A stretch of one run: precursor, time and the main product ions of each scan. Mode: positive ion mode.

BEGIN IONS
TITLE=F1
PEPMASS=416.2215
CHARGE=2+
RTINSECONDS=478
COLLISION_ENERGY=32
70.065 117
72.081 686
84.044 237
86.096 190
102.055 80
112.087 181
115.086 123
118.086 580
130.065 275
132.081 79
159.092 999
187.087 176
287.141 105
334.680 418
335.183 163
348.680 126
369.188 99
397.184 336
482.271 155
510.267 293
574.060 98
696.337 241
END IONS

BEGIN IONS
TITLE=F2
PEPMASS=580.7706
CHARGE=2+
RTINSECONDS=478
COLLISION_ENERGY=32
84.045 67
86.097 136
110.072 73
120.081 999
121.084 92
129.102 69
249.124 104
267.134 206
320.643 92
369.170 159
391.159 66
411.717 109
526.232 77
549.764 71
612.282 62
623.247 61
640.281 456
641.282 99
684.268 87
822.417 105
850.417 252
851.424 99
END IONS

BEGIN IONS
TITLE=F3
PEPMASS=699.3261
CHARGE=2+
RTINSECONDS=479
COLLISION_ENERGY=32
101.071 343
110.071 999
120.081 569
129.102 203
132.102 233
136.076 157
201.124 600
213.098 237
233.165 430
261.160 166
460.281 429
610.839 156
677.333 682
677.832 329
808.435 397
808.774 236
814.108 175
851.119 831
851.460 816
851.798 170
916.951 344
917.453 218
END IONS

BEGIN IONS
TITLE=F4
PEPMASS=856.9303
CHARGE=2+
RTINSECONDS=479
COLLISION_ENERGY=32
120.081 999
129.102 710
136.076 525
147.076 298
176.107 524
221.129 350
226.120 373
230.114 285
231.113 373
243.145 375
244.092 345
245.076 347
249.124 255
261.119 356
358.161 275
389.211 422
503.255 506
666.321 993
765.389 483
848.422 235
856.923 488
878.471 272
END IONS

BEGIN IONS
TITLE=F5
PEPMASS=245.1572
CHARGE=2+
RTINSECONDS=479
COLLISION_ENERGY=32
70.065 402
81.070 219
87.079 129
109.065 100
112.087 133
113.034 116
114.103 289
120.081 318
145.086 172
165.103 102
175.118 177
183.913 322
194.125 203
207.131 105
213.961 101
214.157 136
217.955 153
227.146 227
231.042 120
236.152 999
236.653 252
260.198 198
END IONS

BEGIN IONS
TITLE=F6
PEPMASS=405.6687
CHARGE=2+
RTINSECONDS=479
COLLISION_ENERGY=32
70.066 92
84.044 53
86.096 261
120.081 105
141.069 45
225.097 155
240.102 209
247.587 46
254.100 65
261.585 50
270.594 47
304.132 120
304.623 327
305.123 60
309.128 47
318.622 168
327.132 999
327.635 164
374.675 56
375.159 61
383.675 940
384.176 336
END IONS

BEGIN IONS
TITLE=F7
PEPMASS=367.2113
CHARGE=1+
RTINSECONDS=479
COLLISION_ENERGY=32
86.097 621
193.819 663
313.181 999
315.125 663
331.188 810
349.202 757
END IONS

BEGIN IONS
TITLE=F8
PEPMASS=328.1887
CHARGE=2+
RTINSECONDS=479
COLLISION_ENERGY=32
103.054 48
105.070 30
107.049 27
110.072 205
131.050 42
156.078 31
250.176 39
255.168 49
264.173 100
264.673 46
273.178 353
273.677 150
282.184 254
282.685 81
296.181 338
296.679 138
305.186 726
305.688 249
319.184 159
319.686 60
328.189 999
500.305 30
END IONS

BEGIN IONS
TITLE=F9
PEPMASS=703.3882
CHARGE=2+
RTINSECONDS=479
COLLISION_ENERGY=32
101.071 167
110.071 818
120.081 385
126.055 177
129.102 484
132.102 104
136.076 133
138.055 120
144.066 113
156.075 82
165.103 207
186.078 134
201.125 274
204.087 105
234.109 92
276.133 230
658.829 84
703.392 999
819.442 89
850.421 76
856.447 216
856.794 153
END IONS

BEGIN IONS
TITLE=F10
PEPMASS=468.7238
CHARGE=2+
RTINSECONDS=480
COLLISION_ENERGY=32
70.066 76
72.081 121
81.070 114
84.044 100
84.081 254
86.096 238
110.072 442
120.081 999
129.103 527
165.104 213
186.124 168
208.884 132
276.135 114
280.941 129
352.188 120
382.207 85
414.233 74
446.728 284
447.232 88
548.266 84
565.825 189
621.340 135
END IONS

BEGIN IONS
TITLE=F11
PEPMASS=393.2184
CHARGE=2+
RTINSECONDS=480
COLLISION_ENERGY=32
56.956 218
58.072 205
67.748 211
175.119 653
225.092 244
243.104 585
259.083 999
334.458 253
358.846 265
375.204 587
384.213 459
459.218 542
490.520 294
624.244 299
END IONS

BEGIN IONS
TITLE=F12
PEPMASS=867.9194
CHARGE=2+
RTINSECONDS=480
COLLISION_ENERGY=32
120.081 230
129.102 122
136.076 58
159.048 48
176.108 87
211.181 155
517.414 61
688.307 63
744.339 49
787.366 43
847.447 49
847.781 46
852.765 220
853.103 713
853.442 535
853.779 264
854.092 43
859.407 67
859.914 87
867.912 999
1160.070 46
1257.594 46
END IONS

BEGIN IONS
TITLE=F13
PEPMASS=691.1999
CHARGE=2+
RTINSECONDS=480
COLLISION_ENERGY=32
101.070 32
102.055 20
110.071 141
120.081 41
126.055 14
129.068 15
129.102 72
130.048 15
132.102 19
136.076 40
144.064 17
158.093 17
172.784 15
201.124 82
223.106 18
229.119 16
249.099 14
274.091 14
604.310 20
691.192 999
1359.422 166
1360.421 112
END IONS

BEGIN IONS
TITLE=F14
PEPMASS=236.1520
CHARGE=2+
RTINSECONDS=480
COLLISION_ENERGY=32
70.065 124
81.070 110
87.078 124
112.086 139
191.971 126
194.124 147
202.766 114
203.290 137
203.973 145
204.966 163
207.069 307
216.455 133
216.498 119
221.982 195
222.976 428
223.062 999
227.148 326
236.156 700
END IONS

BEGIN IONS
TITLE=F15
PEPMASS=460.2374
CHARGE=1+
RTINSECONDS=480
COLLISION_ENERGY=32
81.070 154
84.081 49
87.919 44
110.071 73
204.065 46
298.148 121
326.142 380
344.182 52
378.230 58
406.203 401
424.214 791
442.225 999
460.235 521
END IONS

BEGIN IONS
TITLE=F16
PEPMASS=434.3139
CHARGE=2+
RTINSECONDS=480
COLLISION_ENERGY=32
84.081 734
85.199 417
86.097 541
110.072 960
112.112 888
127.939 404
163.413 430
175.526 367
192.128 385
198.160 339
205.728 413
268.303 407
273.609 398
302.775 723
335.106 460
402.265 412
425.313 999
425.813 663
517.416 629
END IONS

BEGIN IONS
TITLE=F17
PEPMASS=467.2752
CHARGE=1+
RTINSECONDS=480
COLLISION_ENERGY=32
81.070 43
84.044 31
84.080 39
86.097 46
91.054 26
110.072 70
208.883 43
280.941 43
308.935 41
351.200 82
386.235 34
404.250 36
449.265 75
450.248 31
467.276 999
END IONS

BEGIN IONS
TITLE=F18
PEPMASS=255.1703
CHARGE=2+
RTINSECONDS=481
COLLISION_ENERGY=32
83.086 203
84.960 310
85.029 999
93.070 282
114.103 614
129.092 215
153.128 187
196.920 210
215.166 170
215.710 179
223.063 166
224.167 292
225.045 371
227.020 169
237.160 476
240.938 664
241.039 422
246.168 324
255.174 275
278.213 407
302.793 227
337.261 280
END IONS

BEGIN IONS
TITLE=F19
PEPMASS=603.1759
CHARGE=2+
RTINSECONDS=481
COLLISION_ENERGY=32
84.044 304
84.081 382
86.096 529
101.070 137
102.056 85
110.071 999
120.081 558
120.383 64
129.103 585
136.076 242
173.935 71
187.143 144
201.123 161
228.865 68
237.129 105
498.284 125
584.281 79
598.305 101
598.794 116
599.045 94
1183.366 380
1184.322 205
END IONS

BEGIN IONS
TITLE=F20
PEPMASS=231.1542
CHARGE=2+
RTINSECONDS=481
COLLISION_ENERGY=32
81.070 214
84.081 673
84.960 155
86.097 125
109.065 155
130.087 100
131.085 116
161.050 82
171.116 87
180.121 102
192.121 209
199.023 108
199.065 113
213.143 564
213.646 149
217.033 178
217.079 225
222.149 999
222.651 232
235.086 89
401.282 91
426.259 81
END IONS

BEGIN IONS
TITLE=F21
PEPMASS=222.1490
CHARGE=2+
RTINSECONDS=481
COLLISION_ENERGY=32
55.054 37
81.070 42
84.081 118
86.096 31
109.065 21
131.085 26
161.961 22
207.034 66
209.011 31
213.144 106
213.644 35
224.991 27
225.043 999
225.081 23
227.024 116
302.783 27
END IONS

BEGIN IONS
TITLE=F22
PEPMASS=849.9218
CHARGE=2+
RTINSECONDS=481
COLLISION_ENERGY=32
120.081 970
129.102 638
136.076 467
147.076 283
207.114 217
209.093 200
226.122 351
227.066 213
243.147 346
244.092 352
245.076 305
261.119 294
358.160 249
389.212 410
503.256 549
649.298 218
666.320 999
667.322 261
765.387 484
841.418 256
849.914 540
878.476 293
END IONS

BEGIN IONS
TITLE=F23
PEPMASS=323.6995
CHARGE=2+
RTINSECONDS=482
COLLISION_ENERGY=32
60.695 146
108.544 210
117.294 175
129.214 170
175.120 167
190.873 371
208.884 696
218.871 907
219.868 189
220.882 232
224.881 183
226.891 167
255.552 158
258.865 261
290.922 230
291.120 222
308.935 732
309.932 203
312.184 314
314.694 999
315.199 333
323.700 265
END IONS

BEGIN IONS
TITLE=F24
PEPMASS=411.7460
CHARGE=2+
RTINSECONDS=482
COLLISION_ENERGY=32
74.060 119
81.070 220
82.073 84
84.044 67
86.096 75
99.080 127
128.071 62
203.102 114
231.099 56
248.163 78
249.170 173
277.163 104
281.159 72
294.171 401
295.173 999
296.177 97
379.269 72
393.242 401
394.246 92
411.747 78
592.393 145
593.408 54
END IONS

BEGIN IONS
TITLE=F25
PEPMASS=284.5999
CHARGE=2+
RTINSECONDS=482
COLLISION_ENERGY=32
72.081 473
84.044 234
84.960 236
102.055 108
123.041 141
134.552 115
167.065 189
176.071 239
180.572 178
184.086 107
189.577 348
197.078 143
211.093 100
218.081 84
230.597 135
238.871 141
239.602 999
240.105 226
253.602 141
262.606 627
284.601 218
395.164 115
END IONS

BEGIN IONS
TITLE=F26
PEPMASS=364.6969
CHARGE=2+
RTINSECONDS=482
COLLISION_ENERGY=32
62.082 186
80.242 220
97.065 224
110.072 857
122.071 199
136.076 726
165.056 255
167.093 425
178.061 354
195.087 999
218.867 202
236.163 195
299.203 291
317.210 344
336.931 461
337.676 218
347.185 461
376.158 344
END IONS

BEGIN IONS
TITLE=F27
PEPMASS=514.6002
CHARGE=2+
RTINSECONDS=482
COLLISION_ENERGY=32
72.081 317
81.070 188
84.045 456
84.081 543
86.096 965
108.081 188
110.071 999
120.081 498
128.560 182
129.102 588
136.076 565
183.146 199
201.125 248
340.192 287
350.238 273
398.074 233
398.196 356
468.276 950
478.159 375
496.165 868
496.286 536
817.422 242
END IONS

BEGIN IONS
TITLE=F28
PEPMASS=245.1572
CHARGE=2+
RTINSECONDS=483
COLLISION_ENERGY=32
70.065 269
81.070 206
87.079 92
109.065 77
112.087 128
114.103 291
120.081 103
145.087 106
152.094 75
155.085 72
165.102 108
175.119 187
183.912 192
194.123 188
205.150 70
206.121 70
214.157 141
215.130 107
227.146 215
236.152 999
236.653 227
260.200 179
END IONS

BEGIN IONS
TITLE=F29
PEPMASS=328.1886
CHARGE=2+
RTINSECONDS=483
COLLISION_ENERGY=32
58.111 547
98.985 783
125.096 678
273.177 769
301.015 653
305.187 999
305.687 781
END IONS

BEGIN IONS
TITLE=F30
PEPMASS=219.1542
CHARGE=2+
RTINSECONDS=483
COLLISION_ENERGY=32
84.081 46
84.960 71
99.080 44
131.086 49
139.100 148
153.098 72
155.038 43
156.992 50
158.996 34
161.010 121
172.984 44
173.012 97
173.050 120
175.003 65
187.001 298
188.972 44
190.998 121
191.059 91
201.046 145
205.012 999
206.980 91
210.148 62
END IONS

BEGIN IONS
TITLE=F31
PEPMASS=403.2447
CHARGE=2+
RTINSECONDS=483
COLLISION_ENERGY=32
84.044 81
84.081 465
85.289 41
95.532 38
110.072 143
129.102 239
130.087 89
147.113 75
178.340 42
271.815 50
376.715 44
385.245 50
394.239 59
394.731 48
403.249 999
428.291 95
446.300 242
641.358 56
749.674 48
END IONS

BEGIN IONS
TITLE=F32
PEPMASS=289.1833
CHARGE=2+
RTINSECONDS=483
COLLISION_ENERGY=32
84.766 74
87.055 178
98.975 96
114.425 72
180.254 100
183.070 265
201.080 999
204.655 123
218.652 349
219.091 188
227.660 176
228.162 93
231.141 171
232.649 181
242.931 120
243.090 574
261.100 326
271.168 121
289.182 137
400.288 120
END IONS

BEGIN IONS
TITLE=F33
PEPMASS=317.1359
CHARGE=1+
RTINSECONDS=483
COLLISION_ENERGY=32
57.087 51
105.071 55
107.050 107
110.072 112
145.101 57
147.080 72
156.079 78
159.117 68
223.794 65
242.931 86
273.244 61
294.167 59
299.128 84
299.203 165
308.163 75
317.139 999
END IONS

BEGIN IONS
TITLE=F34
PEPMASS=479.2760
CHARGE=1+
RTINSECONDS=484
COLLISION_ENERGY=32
84.045 27
84.081 33
110.071 36
112.111 27
130.049 29
143.084 33
185.097 52
201.129 24
203.110 25
297.186 31
350.230 63
363.203 29
434.280 76
461.271 36
479.282 999
END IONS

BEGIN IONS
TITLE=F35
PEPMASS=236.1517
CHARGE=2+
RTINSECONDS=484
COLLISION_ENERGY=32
56.635 100
70.065 125
73.048 142
81.070 170
86.070 88
87.078 104
114.103 260
145.087 239
175.120 168
192.964 171
194.123 126
207.032 101
207.070 193
207.132 99
222.975 333
223.064 861
227.147 308
236.154 999
242.192 115
435.167 104
END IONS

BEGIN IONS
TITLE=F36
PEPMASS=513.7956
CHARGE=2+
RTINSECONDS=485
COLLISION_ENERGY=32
81.070 63
84.045 79
84.081 384
86.096 108
102.055 135
108.081 90
129.066 58
129.102 643
130.086 108
147.113 104
186.124 66
197.129 144
204.134 284
240.134 129
315.166 109
333.177 69
352.189 47
398.196 323
432.245 63
513.796 999
545.330 63
595.345 46
END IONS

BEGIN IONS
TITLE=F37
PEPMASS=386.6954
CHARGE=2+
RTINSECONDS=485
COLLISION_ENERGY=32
84.044 302
86.096 999
87.100 49
101.071 128
113.071 76
129.067 66
132.102 466
141.066 107
157.061 57
210.087 55
216.096 80
227.113 76
245.124 55
245.184 61
254.078 58
272.085 58
338.144 97
356.153 62
368.154 137
400.145 98
435.132 53
484.211 95
END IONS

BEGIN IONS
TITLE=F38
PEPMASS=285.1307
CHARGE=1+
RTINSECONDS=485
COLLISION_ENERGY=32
84.960 999
85.029 391
123.042 565
137.057 395
197.078 516
242.932 387
256.880 422
END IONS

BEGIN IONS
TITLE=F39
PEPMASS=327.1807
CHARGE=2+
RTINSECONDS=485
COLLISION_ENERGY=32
91.054 46
98.984 40
103.054 65
107.050 50
109.064 38
110.071 213
131.049 66
212.141 28
263.163 66
272.171 259
272.671 93
281.176 163
281.678 49
286.168 50
295.173 378
295.672 157
304.178 742
304.680 272
318.177 157
318.678 57
327.182 999
332.220 38
END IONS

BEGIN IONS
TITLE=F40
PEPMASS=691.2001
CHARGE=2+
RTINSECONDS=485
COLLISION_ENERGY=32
101.071 13
102.054 12
110.072 95
120.081 45
126.055 12
129.102 53
132.102 12
136.075 32
141.102 7
147.077 11
151.037 9
186.080 8
201.123 19
229.113 12
460.281 11
621.310 9
687.767 14
687.974 12
688.359 12
691.194 999
1359.390 218
1360.382 121
END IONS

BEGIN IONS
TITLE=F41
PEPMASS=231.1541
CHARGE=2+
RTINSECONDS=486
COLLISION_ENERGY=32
84.081 219
84.960 416
144.998 248
153.066 999
170.915 256
171.016 234
171.082 219
171.118 287
173.133 173
174.901 235
183.913 329
185.006 333
185.097 344
198.987 272
199.024 671
203.017 316
213.043 218
213.649 174
217.034 992
217.075 225
217.954 228
222.149 185
END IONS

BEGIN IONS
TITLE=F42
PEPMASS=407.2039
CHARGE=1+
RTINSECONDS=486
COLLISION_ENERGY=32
389.192 54
407.204 999
END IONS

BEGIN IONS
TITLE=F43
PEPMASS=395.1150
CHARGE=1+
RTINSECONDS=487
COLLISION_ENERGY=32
110.071 326
138.091 549
152.108 999
264.161 253
280.193 300
302.809 400
376.248 472
377.106 769
377.257 272
END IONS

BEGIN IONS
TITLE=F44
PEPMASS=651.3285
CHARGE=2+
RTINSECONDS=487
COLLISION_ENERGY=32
101.071 312
102.055 182
110.071 999
120.081 462
129.102 370
136.076 714
159.048 537
165.054 241
177.059 151
182.082 482
183.116 166
261.060 486
293.111 485
367.210 281
480.296 385
560.790 151
651.335 465
792.424 414
835.486 208
863.451 206
864.461 168
991.512 297
END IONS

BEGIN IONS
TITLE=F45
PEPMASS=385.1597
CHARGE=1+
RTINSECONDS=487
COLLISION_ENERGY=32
108.135 93
120.082 118
282.823 83
349.133 121
367.147 369
385.158 999
END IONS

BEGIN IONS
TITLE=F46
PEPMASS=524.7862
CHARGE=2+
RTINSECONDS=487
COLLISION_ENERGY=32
83.260 71
84.044 219
84.081 244
86.096 425
87.100 88
95.416 81
101.072 85
110.072 217
112.087 89
120.080 91
129.103 252
136.077 152
140.068 999
185.599 69
201.125 92
248.112 81
250.123 82
278.114 72
481.264 242
499.231 75
515.769 96
516.304 72
END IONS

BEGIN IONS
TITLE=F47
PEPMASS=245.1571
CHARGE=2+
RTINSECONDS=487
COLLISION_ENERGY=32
70.065 321
81.070 279
85.065 92
87.080 101
109.066 128
112.087 129
114.103 329
120.082 130
158.096 120
165.103 138
175.117 171
183.912 247
194.124 233
214.158 174
215.132 112
217.956 128
218.869 103
227.146 304
236.152 999
236.654 278
245.155 288
260.202 203
END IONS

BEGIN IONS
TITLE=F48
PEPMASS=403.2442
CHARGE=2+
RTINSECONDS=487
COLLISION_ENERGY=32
57.726 81
84.044 107
84.081 423
87.352 81
91.052 67
110.071 95
129.102 185
262.900 75
385.117 107
403.247 999
428.296 136
446.300 117
END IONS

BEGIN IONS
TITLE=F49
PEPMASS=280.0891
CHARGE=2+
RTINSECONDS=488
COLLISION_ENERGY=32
84.044 491
86.097 218
107.049 95
136.076 299
170.049 57
188.059 98
206.070 148
221.020 40
224.081 37
224.574 172
231.102 54
233.579 34
247.107 216
268.052 49
280.089 999
286.059 142
289.095 84
303.083 78
350.139 80
356.091 56
402.097 35
448.140 97
END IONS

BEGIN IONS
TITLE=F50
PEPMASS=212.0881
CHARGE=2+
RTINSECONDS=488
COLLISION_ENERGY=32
69.070 276
100.940 195
110.024 624
127.956 725
145.965 999
159.983 704
163.978 440
166.086 427
172.084 355
177.994 708
181.089 762
185.076 225
190.095 403
194.078 583
194.189 181
195.077 827
203.083 625
215.856 273
368.850 200
END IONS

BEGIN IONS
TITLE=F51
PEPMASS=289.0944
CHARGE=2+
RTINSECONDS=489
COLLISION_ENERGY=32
69.070 156
81.070 117
84.044 269
84.080 132
86.097 103
95.086 93
117.071 90
169.100 131
193.114 165
202.125 119
213.122 119
218.652 123
227.661 122
235.142 91
248.166 137
253.157 150
271.169 411
280.090 999
280.157 173
280.590 243
302.785 97
399.298 90
END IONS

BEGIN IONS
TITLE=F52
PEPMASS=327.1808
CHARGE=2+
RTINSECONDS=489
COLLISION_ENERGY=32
98.984 919
110.072 389
144.289 214
168.574 230
174.993 410
272.171 558
281.174 315
295.175 635
304.180 999
304.677 655
313.197 273
END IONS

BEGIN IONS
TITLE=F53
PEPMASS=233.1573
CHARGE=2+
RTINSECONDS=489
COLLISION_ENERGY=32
84.960 125
99.080 137
114.103 106
131.086 190
153.103 999
153.605 143
155.039 185
167.100 304
171.006 100
173.049 551
175.119 207
176.104 110
187.001 63
189.018 135
191.060 112
201.047 754
205.012 222
215.146 102
219.024 458
220.994 72
224.150 234
233.158 394
END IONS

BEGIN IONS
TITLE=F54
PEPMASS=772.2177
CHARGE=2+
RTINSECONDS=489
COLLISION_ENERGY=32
110.071 138
120.081 92
129.102 78
136.075 40
195.087 41
245.077 35
266.124 16
384.215 26
685.321 21
695.344 17
744.888 19
762.880 19
767.378 18
767.681 18
767.897 16
772.211 999
801.447 18
801.912 17
979.995 22
980.492 22
1521.421 168
1522.418 102
END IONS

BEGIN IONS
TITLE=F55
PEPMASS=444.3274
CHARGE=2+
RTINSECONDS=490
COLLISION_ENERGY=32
81.070 114
84.080 245
98.096 68
110.072 45
112.112 427
129.139 148
203.224 71
302.775 45
390.788 52
399.789 82
400.248 155
408.307 46
408.797 164
409.306 43
417.312 88
417.811 131
426.323 256
426.818 197
435.322 999
435.457 57
435.824 489
444.331 222
END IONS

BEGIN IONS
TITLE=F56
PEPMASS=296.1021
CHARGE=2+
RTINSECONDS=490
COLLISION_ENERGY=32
84.044 271
86.096 126
136.076 230
177.865 69
195.876 87
201.864 75
202.091 53
206.073 56
213.882 56
215.906 61
224.574 123
225.889 52
247.103 85
251.864 83
280.089 999
280.590 254
281.914 204
286.062 80
289.096 119
299.062 218
303.086 59
END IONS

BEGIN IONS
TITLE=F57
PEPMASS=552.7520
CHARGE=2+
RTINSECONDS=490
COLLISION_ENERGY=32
84.045 174
84.081 189
86.096 636
88.039 215
110.072 473
129.103 178
141.103 137
156.103 140
159.093 157
188.071 240
201.124 999
202.127 251
205.100 147
220.095 187
522.251 148
603.324 161
704.361 227
704.853 187
712.870 133
713.368 640
713.863 191
833.410 142
END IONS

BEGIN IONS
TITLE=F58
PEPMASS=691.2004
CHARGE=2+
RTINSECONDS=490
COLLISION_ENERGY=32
101.070 212
102.055 107
110.071 999
112.111 124
119.082 271
120.081 571
129.103 507
136.075 256
201.121 166
230.110 206
245.075 177
381.164 141
674.319 105
687.333 142
687.747 206
688.150 113
743.873 106
922.443 185
922.979 241
1359.410 327
1360.392 285
1361.334 171
END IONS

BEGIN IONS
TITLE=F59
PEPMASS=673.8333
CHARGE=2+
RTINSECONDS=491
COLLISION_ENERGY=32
102.055 206
129.102 453
130.050 170
136.076 354
147.076 136
209.093 119
226.120 239
227.066 234
243.143 256
356.108 532
389.211 190
441.199 346
469.194 999
470.195 118
503.254 229
582.277 522
649.297 165
666.321 628
667.322 121
681.344 146
765.388 342
878.474 112
END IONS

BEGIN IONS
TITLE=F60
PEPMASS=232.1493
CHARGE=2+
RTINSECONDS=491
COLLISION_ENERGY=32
70.066 114
71.086 116
81.034 119
85.029 146
99.081 119
114.103 258
132.079 290
133.088 112
143.070 184
145.088 116
152.095 780
152.597 127
166.093 317
183.912 382
199.944 131
200.145 152
202.135 182
209.147 718
209.650 133
217.954 146
223.145 203
232.152 999
END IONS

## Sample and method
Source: Homo sapiens
Acquired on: Thermo Q Exactive HF-X Orbitrap
Clinical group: normal semen quality
Material: seminal plasma
Birth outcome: Not-live birth
Run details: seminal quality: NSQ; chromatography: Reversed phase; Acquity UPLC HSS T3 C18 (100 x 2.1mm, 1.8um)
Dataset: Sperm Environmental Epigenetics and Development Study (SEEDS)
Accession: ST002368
